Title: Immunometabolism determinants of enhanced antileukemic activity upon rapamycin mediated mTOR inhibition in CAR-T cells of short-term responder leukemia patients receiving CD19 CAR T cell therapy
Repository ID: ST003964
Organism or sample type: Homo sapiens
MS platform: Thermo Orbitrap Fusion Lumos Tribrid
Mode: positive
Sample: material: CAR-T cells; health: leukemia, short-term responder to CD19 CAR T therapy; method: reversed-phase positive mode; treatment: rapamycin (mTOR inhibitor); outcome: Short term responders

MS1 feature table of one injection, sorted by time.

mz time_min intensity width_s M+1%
291.0703 3.09 7.0e5 7 -
125.9862 3.13 8.6e5 2 4
276.1441 3.13 4.4e5 30 -
140.9820 3.13 3.9e5 5 -
116.9662 3.15 1.2e6 9 -
118.9426 3.15 5.3e5 9 -
135.9454 3.16 9.9e5 11 -
137.1325 3.16 6.0e5 6 -
125.9862 3.20 8.9e5 10 -
128.9508 3.22 1.0e6 17 -
118.9426 3.22 5.2e5 4 -
123.0804 3.22 4.9e5 2 -
126.1365 3.22 2.9e5 21 -
116.9662 3.26 1.3e6 6 -
128.0192 3.26 6.0e5 2 -
110.0087 3.26 4.9e5 52 -
130.9663 3.27 6.8e5 3 -
137.1325 3.27 5.7e5 4 -
135.9453 3.28 9.5e5 4 -
123.0804 3.28 4.8e5 4 -
118.9426 3.32 5.9e5 6 -
140.9821 3.32 4.0e5 13 -
116.9662 3.33 1.4e6 4 -
137.1325 3.34 6.2e5 5 -
139.9633 3.35 3.4e5 6 -
118.9426 3.37 5.3e5 3 -
130.9664 3.39 6.9e5 8 -
137.1325 3.41 6.1e5 6 -
102.9703 3.41 3.2e5 17 -
125.9862 3.42 8.8e5 12 -
128.0192 3.42 6.1e5 11 -
217.9596 3.46 3.4e5 173 -
118.9426 3.47 6.4e5 9 -
116.9662 3.52 1.5e6 10 -
128.9508 3.52 1.0e6 7 -
125.9862 3.52 8.7e5 9 -
102.9702 3.52 3.1e5 7 -
130.9664 3.53 7.2e5 15 -
123.0804 3.53 4.9e5 9 -
140.9821 3.53 4.1e5 13 -
118.9426 3.57 6.8e5 3 -
137.1325 3.57 6.1e5 3 -
107.9504 3.57 2.9e5 15 -
118.0862 3.58 1.5e6 3 -
138.9860 3.58 5.3e5 92 -
102.9702 3.58 3.4e5 4 -
163.9403 3.59 9.5e5 61 -
128.9508 3.60 9.9e5 8 -
140.9820 3.61 3.9e5 3 -
137.1325 3.63 6.3e5 6 -
118.9426 3.67 7.4e5 7 -
139.9633 3.67 3.5e5 14 -
118.9426 3.72 7.6e5 3 -
137.1325 3.72 6.4e5 4 -
128.0192 3.72 6.4e5 14 -
140.9820 3.73 3.8e5 5 -
107.9504 3.73 3.3e5 7 -
116.9662 3.74 1.6e6 17 -
102.9702 3.74 3.8e5 9 -
128.9507 3.75 9.8e5 86 -
125.9862 3.75 9.3e5 9 -
137.9869 3.76 5.8e5 10 -
114.9713 3.76 4.4e5 177 -
141.0910 3.76 3.1e5 96 -
137.1324 3.77 6.0e5 3 -
118.9426 3.78 7.3e5 2 -
125.9862 3.82 8.9e5 3 -
236.9388 3.82 8.1e5 172 -
123.0804 3.83 4.9e5 53 -
102.9702 3.83 3.8e5 6 -
137.1325 3.84 6.6e5 8 -
140.9821 3.84 3.9e5 7 -
107.9504 3.84 3.2e5 4 -
125.9862 3.88 9.1e5 3 -
130.9664 3.88 6.6e5 7 -
116.9662 3.89 1.7e6 4 -
118.9426 3.89 8.6e5 7 -
128.0192 3.89 6.3e5 13 -
137.9869 3.95 5.4e5 6 -
102.9703 3.95 4.0e5 6 -
140.9820 3.96 3.8e5 8 -
130.9664 3.99 6.8e5 73 -
102.9702 4.00 4.0e5 2 -
135.9454 4.01 1.5e6 47 -
137.1325 4.01 6.5e5 6 -
128.0192 4.01 6.1e5 9 -
137.9869 4.01 5.6e5 8 -
125.9862 4.02 9.4e5 8 -
118.9426 4.02 8.9e5 7 -
113.0597 4.04 3.1e5 79 -
125.9862 4.05 1.0e6 12 3
140.9820 4.05 3.6e5 2 -
143.9968 4.05 3.2e5 174 -
107.9504 4.06 3.5e5 15 -
110.0087 4.08 4.0e5 18 -
102.9702 4.08 4.0e5 5 -
137.1325 4.09 6.3e5 4 -
135.9453 4.11 1.5e6 2 -
163.9403 4.11 1.3e6 31 -
137.1325 4.13 6.0e5 2 -
137.9869 4.14 5.0e5 13 -
116.9662 4.17 1.9e6 10 -
140.9821 4.19 3.6e5 20 -
135.9454 4.21 1.7e6 6 -
107.9504 4.21 3.8e5 9 -
137.1325 4.25 6.7e5 10 -
130.0079 4.26 2.8e5 83 -
102.9703 4.27 4.7e5 12 -
143.9590 4.29 3.2e5 18 -
125.9863 4.30 8.9e5 8 -
107.9504 4.30 4.1e5 5 -
102.9702 4.33 5.3e5 5 -
107.9504 4.36 4.0e5 4 -
125.9862 4.37 9.4e5 17 -
110.0087 4.38 3.7e5 42 -
137.1325 4.39 6.7e5 6 -
113.9637 4.41 1.6e6 22 -
143.9590 4.42 3.0e5 7 -
128.0192 4.45 5.5e5 6 -
118.0862 4.49 1.5e6 80 -
137.9869 4.50 4.6e5 29 -
137.1325 4.52 6.8e5 5 -
137.1325 4.57 7.0e5 9 -
107.9504 4.58 5.3e5 3 -
136.9532 4.58 4.7e5 35 -
102.9703 4.59 7.0e5 15 -
140.9821 4.59 3.3e5 12 12
128.0192 4.60 5.1e5 11 -
102.9702 4.64 6.2e5 4 -
118.9426 4.65 1.6e6 40 -
140.9820 4.65 3.2e5 4 -
118.9426 4.72 1.6e6 4 -
137.1325 4.72 6.6e5 3 -
123.0804 4.72 4.9e5 9 -
151.0965 4.72 3.0e5 327 -
102.9703 4.73 6.7e5 7 -
107.9504 4.74 5.2e5 9 -
173.0785 4.75 2.8e5 96 -
137.1324 4.77 7.2e5 4 -
136.9532 4.79 4.7e5 11 -
118.9426 4.80 1.7e6 10 -
126.9505 4.81 3.7e5 53 -
102.9703 4.82 6.4e5 7 -
128.0192 4.84 5.1e5 4 -
137.9868 4.85 4.1e5 5 -
137.1325 4.87 7.6e5 3 -
138.9860 4.87 4.5e5 17 -
128.0192 4.89 4.8e5 4 -
163.9403 4.90 2.0e6 47 -
125.9862 4.90 8.7e5 16 -
140.9821 4.90 3.3e5 30 19
102.9702 4.91 7.1e5 7 -
121.0840 4.93 4.5e5 3 -
163.9403 4.94 2.0e6 6 -
137.1324 4.94 7.0e5 4 -
113.9637 4.96 1.4e6 19 -
153.1274 4.96 1.2e6 230 -
107.9504 4.96 5.3e5 28 -
141.0910 4.96 3.1e5 69 -
144.9611 4.97 8.4e5 70 -
136.9532 4.98 5.2e5 14 -
123.0804 4.98 4.7e5 38 -
194.9435 5.00 3.4e5 65 -
137.9869 5.01 4.7e5 19 -
118.9426 5.02 1.8e6 10 -
128.0192 5.02 5.1e5 7 -
117.9347 5.02 2.9e5 70 -
118.0862 5.03 1.5e6 8 -
125.9862 5.03 8.7e5 5 -
137.1325 5.03 7.2e5 5 -
163.9403 5.06 2.1e6 4 -
153.1274 5.08 1.2e6 7 -
132.0525 5.08 7.5e5 3 -
128.0192 5.10 5.0e5 25 -
245.2296 5.11 8.7e5 223 -
167.0809 5.11 7.8e5 3 -
137.1325 5.11 7.6e5 5 -
118.0863 5.11 1.4e6 8 -
101.0961 5.11 2.9e5 73 -
120.0808 5.12 1.3e6 3 -
110.0086 5.12 3.4e5 2 -
108.0524 5.13 4.3e5 2 -
167.0792 5.16 1.6e6 13 -
168.0863 5.17 1.0e6 4 -
120.0764 5.17 4.6e5 4 -
110.0087 5.17 3.2e5 31 -
167.0776 5.18 6.5e5 3 -
151.0665 5.22 5.0e5 10 -
122.0898 5.22 4.5e5 10 -
167.1075 5.22 4.4e5 9 -
166.7924 5.22 3.4e5 9 -
169.4351 5.22 3.0e5 11 -
169.0963 5.23 1.5e6 8 -
119.0685 5.23 1.0e6 4 -
125.9862 5.23 8.7e5 10 -
211.0535 5.23 7.1e5 11 -
358.0675 5.23 4.3e5 170 -
131.0492 5.23 3.3e5 6 -
121.0738 5.23 3.0e5 8 -
164.7927 5.23 3.0e5 10 -
